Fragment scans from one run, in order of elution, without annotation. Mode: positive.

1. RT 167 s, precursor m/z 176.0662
51.0055	3.4
84.9584	32.4
110.9726	7.0
111.1348	5.4
111.9825	51.3
112.0048	5.4
156.9821	18.0
176.0648	100.0

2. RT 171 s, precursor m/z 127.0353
79.0150	100.0
79.0626	3.9
90.9799	87.3
91.0150	3.5
92.9940	37.8

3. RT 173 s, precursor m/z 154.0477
59.0728	54.5
95.0071	78.5
110.0349	24.5
111.0365	47.1
137.0162	100.0
154.0447	90.7

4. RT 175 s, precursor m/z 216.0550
56.9648	22.3
84.9600	100.0
86.0977	10.5
108.0119	6.9
109.9875	6.2
124.0417	34.7
140.0388	23.4
152.0209	7.8
152.0351	10.7
153.0226	51.3
154.9184	5.8
170.0481	33.8
183.9209	9.0
197.9729	7.9

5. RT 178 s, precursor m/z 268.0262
86.0969	12.6
136.0609	4.7
136.9310	100.0
137.0455	36.5
151.9527	6.4
166.9428	3.2
170.0499	2.7
187.8966	14.1
204.8793	3.5
210.0611	5.7
223.9837	2.5
232.0271	12.1
250.0019	8.0
268.0232	3.7

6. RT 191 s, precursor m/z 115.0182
58.9526	15.4
68.9816	19.2
70.9778	3.8
84.9620	2.0
86.9376	3.4
86.9505	3.4
86.9906	2.6
87.0560	4.4
95.9653	5.5
105.9776	17.0
106.0329	0.5
115.0188	100.0

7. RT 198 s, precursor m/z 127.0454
58.9540	1.0
70.9773	3.2
74.9311	3.9
76.9247	8.8
79.0109	4.7
90.9752	2.9
95.0075	18.1
98.9379	8.6
103.9537	2.9
108.9545	13.0
109.0223	16.3
110.0219	5.6
110.9455	16.4
127.0483	100.0

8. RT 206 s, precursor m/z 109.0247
76.9269	34.6
76.9591	0.6
76.9970	3.9
79.0137	11.1
80.9805	8.0
90.9017	4.5
90.9796	45.4
93.0094	4.5
107.0079	4.8
109.0251	100.0

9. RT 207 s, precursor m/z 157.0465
58.9500	27.2
67.9699	53.9
70.0652	27.2
74.9292	19.9
92.9759	100.0
102.9460	52.9
120.9524	26.6
122.9224	35.0
124.9267	23.7
136.9302	59.2
138.9501	43.8
139.0494	44.7
148.9577	27.7
157.0464	59.0

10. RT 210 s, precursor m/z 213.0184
68.9815	9.6
71.0488	24.8
84.9599	100.0
102.9423	14.2
110.0717	7.9
121.0360	9.4
134.9390	8.4
140.1079	13.5
141.9765	9.9
145.0300	18.5
174.8792	9.0
180.8809	11.3
182.9359	10.2
194.8632	19.0

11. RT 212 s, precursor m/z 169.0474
68.0504	11.1
70.0671	12.2
80.9906	9.4
90.9002	5.0
106.9442	7.6
118.9200	63.8
119.0089	23.1
120.9825	6.8
122.9513	5.5
123.0822	6.8
136.9338	100.0
140.9527	17.1
151.0495	7.1
169.0444	23.4

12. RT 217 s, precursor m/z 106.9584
59.0074	30.5
68.9705	24.1
74.9310	100.0
75.0037	14.1
76.9282	11.1
77.0168	15.5
78.9853	23.8
78.9967	10.1
88.9520	57.1
89.0175	12.6
93.0148	7.6
97.9578	51.7
98.9743	13.3
106.9573	97.5

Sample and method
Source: Mus musculus
Mass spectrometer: 6545 Q-TOF LC/MS
Treatment: untreated
Health: healthy
Extract: chloroform-methanol-water (1:3:1)
Material: bronchoalveolar lavage fluid
Latitude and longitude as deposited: 40.00 N, 83.02 W
Study: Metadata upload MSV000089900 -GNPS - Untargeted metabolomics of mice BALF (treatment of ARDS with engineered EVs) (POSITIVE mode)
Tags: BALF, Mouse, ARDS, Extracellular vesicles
